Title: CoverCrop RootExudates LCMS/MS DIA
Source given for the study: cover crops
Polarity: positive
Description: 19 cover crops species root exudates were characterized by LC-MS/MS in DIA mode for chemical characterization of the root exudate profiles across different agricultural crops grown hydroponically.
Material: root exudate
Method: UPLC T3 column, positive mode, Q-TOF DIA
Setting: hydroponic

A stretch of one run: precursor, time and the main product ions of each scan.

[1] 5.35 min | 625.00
m/z,intensità
318.243,11
329.194,33
331.209,100
332.213,15
345.185,9
367.152,9
448.307,8
449.272,10
472.257,9
499.270,11

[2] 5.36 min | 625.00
m/z,intensità
112.112,12
318.243,10
329.193,36
331.209,100
332.212,16
345.179,15
367.151,21
373.198,10
448.306,15
499.269,10

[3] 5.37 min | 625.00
m/z,intensità
112.112,15
226.160,22
238.160,18
329.194,39
331.209,100
332.213,15
345.178,24
367.152,41
373.199,32
448.306,18

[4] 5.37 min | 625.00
m/z,intensità
112.112,16
226.160,59
238.159,26
329.194,51
331.209,100
345.176,42
367.152,81
373.199,92
374.202,19
448.306,18

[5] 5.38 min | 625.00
m/z,intensità
226.160,58
227.164,11
238.159,15
329.194,31
331.209,47
345.175,33
367.152,73
368.156,15
373.199,100
374.202,21

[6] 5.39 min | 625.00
m/z,intensità
226.160,43
301.156,12
321.167,8
329.194,18
331.209,27
345.174,27
367.152,69
368.156,14
373.199,100
374.203,22

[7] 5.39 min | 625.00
m/z,intensità
226.159,27
301.155,12
321.168,7
329.193,12
331.208,20
345.172,22
367.152,62
368.155,13
373.199,100
374.202,20

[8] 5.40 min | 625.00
m/z,intensità
201.050,7
226.159,21
301.154,19
329.193,11
331.208,21
345.173,20
367.151,55
368.155,11
373.198,100
374.202,21

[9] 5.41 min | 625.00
m/z,intensità
201.050,13
226.160,19
301.154,36
329.193,15
331.208,30
345.173,18
367.152,49
373.199,100
374.203,21
375.233,14

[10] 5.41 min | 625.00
m/z,intensità
201.050,24
226.160,30
301.153,71
329.193,23
331.208,54
367.152,40
373.199,100
375.233,33
493.295,23
501.282,23

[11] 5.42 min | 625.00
m/z,intensità
226.159,58
247.218,52
279.094,38
301.156,99
331.209,100
373.198,69
375.234,66
493.294,47
494.271,53
501.281,63

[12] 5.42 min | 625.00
m/z,intensità
201.049,36
226.160,55
247.217,58
301.159,64
331.209,100
375.234,83
481.293,32
493.297,44
494.270,72
501.281,70

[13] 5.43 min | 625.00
m/z,intensità
226.159,53
247.217,62
301.161,47
331.209,96
375.235,94
481.292,47
493.295,42
494.271,100
494.772,36
501.281,74

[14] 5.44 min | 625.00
m/z,intensità
226.159,45
247.217,74
301.162,37
331.209,95
375.235,100
481.293,51
493.296,37
494.270,83
499.301,39
501.280,53

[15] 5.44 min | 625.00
m/z,intensità
83.061,34
165.139,41
226.159,35
247.218,92
331.209,94
375.235,100
481.293,43
493.297,38
494.270,43
501.280,42

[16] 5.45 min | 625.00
m/z,intensità
112.113,31
165.139,37
238.160,32
240.175,44
247.217,83
331.209,90
375.235,100
434.326,32
493.297,36
501.278,33

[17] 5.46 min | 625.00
m/z,intensità
165.138,27
226.159,27
228.174,27
238.160,29
240.175,47
247.218,64
331.209,78
375.236,100
434.327,36
493.296,33

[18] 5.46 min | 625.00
m/z,intensità
226.159,27
228.174,30
240.175,38
247.217,33
292.227,24
331.209,56
375.235,100
434.326,24
493.296,31
501.280,26

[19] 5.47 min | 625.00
m/z,intensità
226.159,26
228.175,31
240.175,30
279.094,20
331.209,41
367.153,24
375.235,100
389.210,20
493.297,33
501.282,21

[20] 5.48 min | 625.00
m/z,intensità
201.048,21
226.159,31
228.174,32
240.175,22
279.094,21
331.209,24
375.235,100
389.210,22
493.296,30
589.320,25

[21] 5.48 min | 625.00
m/z,intensità
84.960,19
201.048,19
226.159,29
228.174,27
240.175,19
279.093,20
375.235,100
389.209,25
493.296,32
589.319,53

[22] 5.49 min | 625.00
m/z,intensità
201.048,21
226.160,31
228.174,25
279.094,22
302.212,22
375.236,100
389.212,26
493.296,36
589.319,68
590.322,20

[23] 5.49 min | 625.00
m/z,intensità
84.960,22
201.048,22
226.159,36
228.175,25
279.094,21
302.212,28
375.235,100
389.211,29
493.296,34
589.319,70

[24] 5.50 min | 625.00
m/z,intensità
201.048,24
226.160,48
238.160,24
279.093,23
302.212,24
375.235,100
389.211,31
493.295,35
516.282,32
589.320,48

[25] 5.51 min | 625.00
m/z,intensità
201.048,24
226.160,66
238.159,26
279.093,26
375.235,100
389.212,35
481.274,25
493.295,36
516.283,50
589.319,31

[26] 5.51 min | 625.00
m/z,intensità
201.047,30
226.159,75
279.093,30
375.235,100
389.213,41
493.297,32
501.283,27
516.283,86
516.784,37
589.320,33

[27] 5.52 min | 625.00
m/z,intensità
201.048,30
226.160,64
279.093,31
375.234,100
389.211,47
493.296,35
501.283,34
516.282,100
516.784,49
589.319,47

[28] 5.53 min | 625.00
m/z,intensità
201.048,29
226.159,46
279.094,28
375.235,100
389.211,47
483.273,30
501.283,39
516.281,69
516.783,33
589.319,83

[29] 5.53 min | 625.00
m/z,intensità
201.048,36
226.160,35
279.093,35
300.196,31
375.234,100
389.211,53
483.270,31
501.281,42
516.281,43
589.319,97

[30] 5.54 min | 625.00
m/z,intensità
84.960,36
201.047,37
226.159,39
279.095,41
300.196,61
375.234,100
389.210,57
475.253,33
501.283,45
589.318,87
